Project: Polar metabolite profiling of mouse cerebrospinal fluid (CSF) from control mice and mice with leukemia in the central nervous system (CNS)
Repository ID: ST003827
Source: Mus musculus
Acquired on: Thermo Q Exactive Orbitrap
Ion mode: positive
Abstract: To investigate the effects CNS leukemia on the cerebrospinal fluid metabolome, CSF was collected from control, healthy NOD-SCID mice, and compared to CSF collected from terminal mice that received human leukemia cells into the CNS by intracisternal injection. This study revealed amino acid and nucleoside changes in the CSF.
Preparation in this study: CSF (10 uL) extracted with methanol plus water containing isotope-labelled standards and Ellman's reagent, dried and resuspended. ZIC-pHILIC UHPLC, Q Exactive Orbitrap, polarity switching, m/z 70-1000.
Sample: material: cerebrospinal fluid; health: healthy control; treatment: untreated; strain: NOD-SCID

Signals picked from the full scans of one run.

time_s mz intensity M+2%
433 190.107 3.3e6 -
433 194.048 3.1e6 -
433 290.086 2.7e6 -
433 590.052 2.7e6 -
433 77.091 2.7e6 -
435 275.087 1.9e7 -
435 315.070 3.3e6 -
437 120.065 1.2e8 1
437 122.083 9.5e7 -
437 217.081 8.8e6 -
437 213.087 4.2e6 -
437 84.044 3.6e6 -
437 272.076 3.3e6 -
438 74.096 3.4e7 -
438 102.055 1.9e7 -
440 173.055 5.1e6 -
440 155.045 3.8e6 -
440 215.066 3.2e6 -
441 122.082 3.9e7 -
441 116.070 1.9e7 -
441 121.081 3.7e6 -
443 229.081 6.0e6 -
443 75.075 3.7e6 -
445 238.099 8.0e6 -
445 241.154 3.3e6 -
446 202.071 8.1e6 -
448 247.092 2.5e7 -
448 233.113 5.3e6 -
448 189.123 4.2e6 -
449 150.076 6.8e6 -
449 151.086 3.5e6 -
451 106.086 4.9e7 -
451 192.086 8.3e6 -
454 184.060 5.8e7 -
454 263.075 4.1e7 -
454 182.081 2.2e7 -
454 256.092 1.9e7 -
454 245.065 1.3e7 -
454 308.133 1.1e7 3
454 165.054 4.8e6 -
454 136.076 4.8e6 -
454 174.085 4.2e6 -
456 192.108 2.1e7 -
456 145.099 4.2e6 -
457 187.071 2.1e7 2
459 264.079 5.1e6 -
459 229.154 3.6e6 -
459 169.060 3.2e6 -
460 106.086 1.2e8 -
460 146.081 5.2e6 5
462 189.087 7.5e7 1
462 171.076 1.2e7 -
462 217.081 8.7e6 -
462 88.076 7.4e6 -
464 74.096 4.3e7 -
464 153.066 4.1e6 -
468 161.092 1.1e7 -
470 162.112 1.4e8 1
470 278.086 5.0e6 -
470 580.068 3.0e6 -
472 74.096 4.6e7 -
473 201.087 9.2e6 -
475 252.107 3.9e6 -
475 146.117 3.0e6 -
476 106.086 4.0e7 -
476 219.097 2.4e7 -
480 104.107 7.8e7 -
483 175.107 1.4e7 -
484 243.097 4.0e6 -
486 104.107 2.1e8 -
487 74.096 4.0e7 -
487 274.103 1.2e7 -
491 156.029 4.8e6 -
492 104.107 2.5e8 -
492 105.110 1.5e7 -
492 236.076 6.0e6 -
494 132.065 1.5e7 -
494 150.076 1.1e7 -
494 181.097 9.5e6 -
494 229.081 6.7e6 -
497 249.107 8.0e7 1
499 365.173 7.1e6 -
499 256.044 5.1e6 -
499 261.107 4.1e6 -
499 301.102 3.1e6 -
499 300.164 2.9e6 -
500 166.053 9.5e6 -
500 172.067 3.6e6 -
500 265.111 2.7e6 -
502 74.096 4.3e7 -
503 102.055 1.8e7 -
506 225.048 6.9e6 -
506 90.091 2.8e6 -
508 203.066 3.9e8 1
508 185.055 1.3e8 1
508 167.045 5.1e7 -
508 137.034 3.2e7 1
508 121.039 4.9e6 -
508 139.050 4.7e6 -
510 155.045 1.9e7 -
